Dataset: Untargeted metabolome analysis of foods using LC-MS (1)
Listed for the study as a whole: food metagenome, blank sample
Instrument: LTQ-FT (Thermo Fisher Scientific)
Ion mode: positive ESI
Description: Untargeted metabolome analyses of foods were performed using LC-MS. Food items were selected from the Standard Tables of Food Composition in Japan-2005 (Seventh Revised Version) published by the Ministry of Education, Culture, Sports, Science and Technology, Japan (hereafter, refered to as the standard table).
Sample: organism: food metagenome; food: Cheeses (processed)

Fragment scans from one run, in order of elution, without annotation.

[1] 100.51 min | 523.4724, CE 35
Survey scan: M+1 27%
mz_array: [211.148,239.131,267.245,505.409,407.308,184.053,193.187,495.756,419.203,389.229,463.382,224.802,295.319,367.353,347.220,435.070,395.146,306.173]
intensity_array: [999,825,195,178,155,142,115,81,77,71,62,56,56,54,44,43,39,39]

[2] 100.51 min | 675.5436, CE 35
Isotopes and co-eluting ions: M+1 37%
mz_array: [659.627,536.522,591.406,632.434,621.249,493.501,605.519,215.102,414.469,217.233,199.141,467.377,423.359,331.409,578.509,575.394,303.044,365.787]
intensity_array: [999,774,357,241,226,216,197,191,190,171,154,138,137,132,131,129,125,121]

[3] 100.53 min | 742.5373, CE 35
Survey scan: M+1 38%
mz_array: [601.483]
intensity_array: [999]

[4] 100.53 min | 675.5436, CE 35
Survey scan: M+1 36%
mz_array: [657.453,598.503,336.300]
intensity_array: [999,61,36]

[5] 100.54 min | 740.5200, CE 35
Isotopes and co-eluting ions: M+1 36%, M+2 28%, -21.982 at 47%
mz_array: [599.611]
intensity_array: [999]

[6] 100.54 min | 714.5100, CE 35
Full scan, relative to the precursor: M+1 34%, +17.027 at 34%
mz_array: [573.577]
intensity_array: [999]

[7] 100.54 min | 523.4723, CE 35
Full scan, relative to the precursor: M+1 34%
mz_array: [211.044,239.181,505.558,397.156,389.422,224.882,285.203,221.130,297.220,151.162,184.147,335.093,353.363,179.139,492.403,487.655,182.995,491.089]
intensity_array: [999,720,397,229,134,111,100,95,93,92,79,72,62,57,55,52,51,49]

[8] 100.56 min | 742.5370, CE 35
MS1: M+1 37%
mz_array: [601.485]
intensity_array: [999]

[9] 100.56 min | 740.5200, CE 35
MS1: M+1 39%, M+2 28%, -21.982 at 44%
mz_array: [599.567]
intensity_array: [999]

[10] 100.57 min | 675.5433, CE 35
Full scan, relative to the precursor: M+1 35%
mz_array: [659.536,589.738,551.353,592.382,591.382,536.387,660.647,577.126,658.515,646.488,465.732,291.330,493.469,617.558,519.071,523.526,388.914,215.049]
intensity_array: [999,531,504,492,430,399,378,371,303,300,292,193,192,186,186,182,182,164]

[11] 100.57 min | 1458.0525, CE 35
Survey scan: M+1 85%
mz_array: [1345.946,740.496,772.745,1337.957,714.593,1172.931,883.200,602.583,845.250,599.600,1323.856]
intensity_array: [999,979,589,521,461,311,209,194,169,135,119]

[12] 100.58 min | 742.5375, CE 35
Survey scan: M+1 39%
mz_array: [601.565,600.677]
intensity_array: [999,89]

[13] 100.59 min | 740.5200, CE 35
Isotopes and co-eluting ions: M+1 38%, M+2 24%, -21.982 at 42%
mz_array: [599.492]
intensity_array: [999]

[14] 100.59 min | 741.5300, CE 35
mz_array: [600.555,599.684]
intensity_array: [999,317]

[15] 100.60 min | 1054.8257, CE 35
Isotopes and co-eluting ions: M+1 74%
mz_array: [601.510,599.363,600.245]
intensity_array: [999,48,44]

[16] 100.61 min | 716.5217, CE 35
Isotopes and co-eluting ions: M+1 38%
mz_array: [575.477]
intensity_array: [999]

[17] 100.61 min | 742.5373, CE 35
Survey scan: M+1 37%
mz_array: [603.630,602.969,601.534,727.200]
intensity_array: [999,376,119,44]

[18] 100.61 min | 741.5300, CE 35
mz_array: [723.561,600.451,578.509,531.682,563.573,549.542,463.405,597.315]
intensity_array: [999,913,703,647,517,459,233,176]

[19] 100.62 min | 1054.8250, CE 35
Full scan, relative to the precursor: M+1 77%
mz_array: [601.673,600.735,599.281]
intensity_array: [999,144,72]

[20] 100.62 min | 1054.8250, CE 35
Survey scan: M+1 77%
mz_array: [601.581,602.688,600.970]
intensity_array: [999,393,122]

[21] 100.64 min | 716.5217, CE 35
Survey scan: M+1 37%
mz_array: [575.597,574.975]
intensity_array: [999,185]

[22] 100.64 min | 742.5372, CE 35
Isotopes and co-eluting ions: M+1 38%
mz_array: [603.601,602.799,601.621,727.031]
intensity_array: [999,316,113,45]

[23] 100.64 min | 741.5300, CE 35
mz_array: [600.609,599.695]
intensity_array: [999,479]

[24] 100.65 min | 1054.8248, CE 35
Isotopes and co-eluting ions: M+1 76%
mz_array: [601.652,600.982,737.558,492.224,735.361,599.371,1036.602]
intensity_array: [999,198,73,41,35,32,32]

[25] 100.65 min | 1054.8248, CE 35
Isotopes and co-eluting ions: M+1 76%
mz_array: [601.516,602.479,914.766]
intensity_array: [999,722,40]

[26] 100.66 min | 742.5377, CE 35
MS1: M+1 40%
mz_array: [601.559,602.535]
intensity_array: [999,695]

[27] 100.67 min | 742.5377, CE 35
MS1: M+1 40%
mz_array: [603.556,602.780,601.478]
intensity_array: [999,244,98]

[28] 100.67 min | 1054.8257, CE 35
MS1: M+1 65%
mz_array: [601.495,602.542,914.566,640.357]
intensity_array: [999,760,48,39]

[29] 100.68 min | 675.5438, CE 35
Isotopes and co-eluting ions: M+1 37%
mz_array: [658.511,659.567,536.633,633.432,389.193,435.527,216.244,551.341,621.549,475.479,421.148,588.860,541.517,627.571,524.129]
intensity_array: [999,294,99,76,62,54,48,46,39,38,38,34,34,34,31]

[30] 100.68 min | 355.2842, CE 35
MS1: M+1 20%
mz_array: [211.059,337.250,122.975,108.977,136.881,193.050,267.312,314.185]
intensity_array: [999,163,149,132,111,103,35,33]

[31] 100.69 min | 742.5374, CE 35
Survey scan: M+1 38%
mz_array: [602.547,601.585]
intensity_array: [999,510]

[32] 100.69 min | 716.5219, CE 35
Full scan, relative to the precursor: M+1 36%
mz_array: [575.533,576.528]
intensity_array: [999,101]

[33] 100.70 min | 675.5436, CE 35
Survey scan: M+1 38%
mz_array: [657.497,658.458,535.325,535.950,598.624,320.976]
intensity_array: [999,536,182,66,50,32]

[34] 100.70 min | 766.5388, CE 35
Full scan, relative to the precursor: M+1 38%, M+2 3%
mz_array: [625.499,523.366,287.161,749.404,722.977,465.741,705.681,451.332,619.485,495.325,662.103,703.028,723.660]
intensity_array: [999,52,49,47,46,42,37,37,36,35,34,32,30]

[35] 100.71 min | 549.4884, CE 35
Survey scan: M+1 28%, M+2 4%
mz_array: [265.262,211.073,531.574,285.310,461.253,237.182,530.727,239.096,313.173,418.778,499.659,293.337,493.495,521.639,219.269,490.405,193.171,535.665]
intensity_array: [999,815,656,557,286,255,221,202,154,143,143,132,128,128,128,127,118,97]

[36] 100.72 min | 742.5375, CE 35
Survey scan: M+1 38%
mz_array: [602.658,601.698]
intensity_array: [999,331]

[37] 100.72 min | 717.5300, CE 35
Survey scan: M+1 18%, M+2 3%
mz_array: [575.542,576.635]
intensity_array: [999,160]

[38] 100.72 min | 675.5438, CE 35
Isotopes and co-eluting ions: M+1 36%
mz_array: [657.453,658.436,598.561,573.388,559.675,587.637,534.418]
intensity_array: [999,320,46,43,40,37,33]

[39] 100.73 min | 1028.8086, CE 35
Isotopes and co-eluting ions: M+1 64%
mz_array: [575.515,573.565,887.602]
intensity_array: [999,32,31]

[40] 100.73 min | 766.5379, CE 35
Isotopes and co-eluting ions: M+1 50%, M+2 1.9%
mz_array: [625.652,624.954,723.696]
intensity_array: [999,97,39]

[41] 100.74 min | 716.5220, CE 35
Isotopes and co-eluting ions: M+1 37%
mz_array: [575.532,576.557]
intensity_array: [999,95]

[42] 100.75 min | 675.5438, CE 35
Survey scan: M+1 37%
mz_array: [657.511,658.455,535.492,549.428,598.737,493.195,659.065,587.628]
intensity_array: [999,723,193,86,67,52,46,40]

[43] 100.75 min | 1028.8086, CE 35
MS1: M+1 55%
mz_array: [575.468]
intensity_array: [999]

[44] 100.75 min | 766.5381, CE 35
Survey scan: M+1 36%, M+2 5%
mz_array: [625.530,723.714,602.882,520.464,557.276,694.477]
intensity_array: [999,60,38,35,34,31]

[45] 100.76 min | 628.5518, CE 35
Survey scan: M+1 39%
mz_array: [523.475,355.305,383.337,611.150,327.232]
intensity_array: [999,864,596,486,35]

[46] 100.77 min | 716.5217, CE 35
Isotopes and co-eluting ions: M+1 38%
mz_array: [576.587,577.622,575.776]
intensity_array: [999,238,167]

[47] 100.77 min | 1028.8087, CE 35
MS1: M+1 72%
mz_array: [575.550,574.887]
intensity_array: [999,95]

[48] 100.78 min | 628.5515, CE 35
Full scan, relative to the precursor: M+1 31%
mz_array: [523.563,355.375,383.438,611.096,327.328,411.411,610.388]
intensity_array: [999,825,499,417,63,39,35]

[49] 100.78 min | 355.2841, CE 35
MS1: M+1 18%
mz_array: [211.023,109.023,137.029,337.255,193.092,111.002,123.154]
intensity_array: [999,163,109,106,72,69,62]

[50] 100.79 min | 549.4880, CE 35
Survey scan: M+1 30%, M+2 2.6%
mz_array: [211.187,237.270,531.264,285.225,239.028,445.500,361.402,463.452,388.455,482.507,357.400,366.333,159.198,517.328,532.204,293.343,461.419,478.401]
intensity_array: [999,733,701,566,386,236,222,203,203,163,151,127,118,110,102,102,87,84]

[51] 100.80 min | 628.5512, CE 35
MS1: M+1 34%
mz_array: [523.554,355.335,383.418,611.134,411.394,327.207]
intensity_array: [999,896,656,410,65,43]

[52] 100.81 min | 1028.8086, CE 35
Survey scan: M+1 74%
mz_array: [575.545,576.619,574.911,392.111,1011.704,888.649,791.652]
intensity_array: [999,870,63,48,38,34,31]

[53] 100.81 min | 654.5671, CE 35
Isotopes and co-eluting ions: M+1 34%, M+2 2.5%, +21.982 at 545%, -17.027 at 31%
mz_array: [549.457,355.401,383.421,409.353,636.598,381.400,637.472,635.604,437.282,384.306,617.958,523.274]
intensity_array: [999,819,262,231,190,148,122,68,38,35,31,30]

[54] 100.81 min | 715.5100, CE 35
mz_array: [573.492,574.512]
intensity_array: [999,500]

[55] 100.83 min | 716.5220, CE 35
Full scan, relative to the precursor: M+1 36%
mz_array: [577.549,576.671,575.586]
intensity_array: [999,443,107]

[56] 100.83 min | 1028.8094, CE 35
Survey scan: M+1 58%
mz_array: [575.551,576.635,688.621,888.742,507.110]
intensity_array: [999,427,40,37,34]

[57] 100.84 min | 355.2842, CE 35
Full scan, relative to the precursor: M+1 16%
mz_array: [211.039,136.969,337.278,111.035,122.969,108.884,124.973,193.123,313.233,295.211]
intensity_array: [999,172,112,82,80,69,60,55,46,31]

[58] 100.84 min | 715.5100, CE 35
mz_array: [573.502,574.462]
intensity_array: [999,626]

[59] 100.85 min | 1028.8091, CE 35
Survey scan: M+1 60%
mz_array: [575.491,576.544,1012.163,573.727,867.626]
intensity_array: [999,998,51,44,30]

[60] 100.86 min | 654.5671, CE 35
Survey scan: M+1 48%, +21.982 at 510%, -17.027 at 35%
mz_array: [355.312,549.585,409.484,383.332,637.628,381.323,636.663,521.519]
intensity_array: [999,904,379,163,146,118,117,33]

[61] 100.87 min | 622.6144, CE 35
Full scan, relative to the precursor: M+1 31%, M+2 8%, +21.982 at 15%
mz_array: [604.521,548.420,371.146,394.254,284.210,338.216,256.196,555.244,577.545,547.501,605.207,372.172,415.349]
intensity_array: [999,76,47,40,40,40,40,38,37,36,35,31,30]

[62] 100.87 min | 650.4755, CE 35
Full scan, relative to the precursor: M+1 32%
mz_array: [632.729,184.121,509.474,482.416,196.827,349.159,559.549,385.437,631.130]
intensity_array: [999,782,518,69,62,60,45,42,31]

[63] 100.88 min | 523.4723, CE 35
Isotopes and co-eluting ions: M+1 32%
mz_array: [239.068,210.950,467.387,504.865,505.686,193.035,435.290,237.181,266.835,257.193,184.065,447.855,221.078,325.351,365.687,463.223,341.317,287.047]
intensity_array: [999,818,207,166,120,114,103,92,83,79,61,59,58,55,49,48,47,45]

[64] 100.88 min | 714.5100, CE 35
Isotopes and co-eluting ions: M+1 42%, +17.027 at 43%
mz_array: [573.462]
intensity_array: [999]

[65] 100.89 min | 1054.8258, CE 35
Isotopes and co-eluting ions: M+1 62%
mz_array: [602.562,601.523,603.626]
intensity_array: [999,578,381]

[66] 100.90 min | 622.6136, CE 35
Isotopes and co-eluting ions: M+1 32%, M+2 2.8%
mz_array: [604.537,586.591,469.029,534.614,449.161,532.407,341.421]
intensity_array: [999,53,52,40,37,36,33]

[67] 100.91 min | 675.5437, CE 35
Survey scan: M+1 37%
mz_array: [657.513,336.348,598.694,533.949]
intensity_array: [999,97,57,39]

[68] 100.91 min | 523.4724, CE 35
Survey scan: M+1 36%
mz_array: [210.956,239.096,505.039,505.790,453.703,295.744,358.190,473.266,467.310,487.904,216.996]
intensity_array: [999,497,112,87,77,53,50,46,42,42,31]

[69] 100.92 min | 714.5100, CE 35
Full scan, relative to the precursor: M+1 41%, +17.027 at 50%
mz_array: [573.590]
intensity_array: [999]

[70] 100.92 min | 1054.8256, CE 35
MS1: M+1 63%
mz_array: [602.610,601.546,603.557,914.875,1038.349]
intensity_array: [999,760,188,39,32]

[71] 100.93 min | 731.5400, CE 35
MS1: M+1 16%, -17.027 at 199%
mz_array: [589.533,590.561,575.535]
intensity_array: [999,513,71]

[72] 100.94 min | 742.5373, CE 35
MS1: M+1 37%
mz_array: [601.508]
intensity_array: [999]

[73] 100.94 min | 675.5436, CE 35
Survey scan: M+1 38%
mz_array: [657.395,336.355,598.440,643.575,648.034,615.598,364.343,239.271,462.254]
intensity_array: [999,112,60,48,43,35,35,34,31]

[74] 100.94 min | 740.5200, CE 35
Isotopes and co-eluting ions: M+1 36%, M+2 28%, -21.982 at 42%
mz_array: [599.561]
intensity_array: [999]
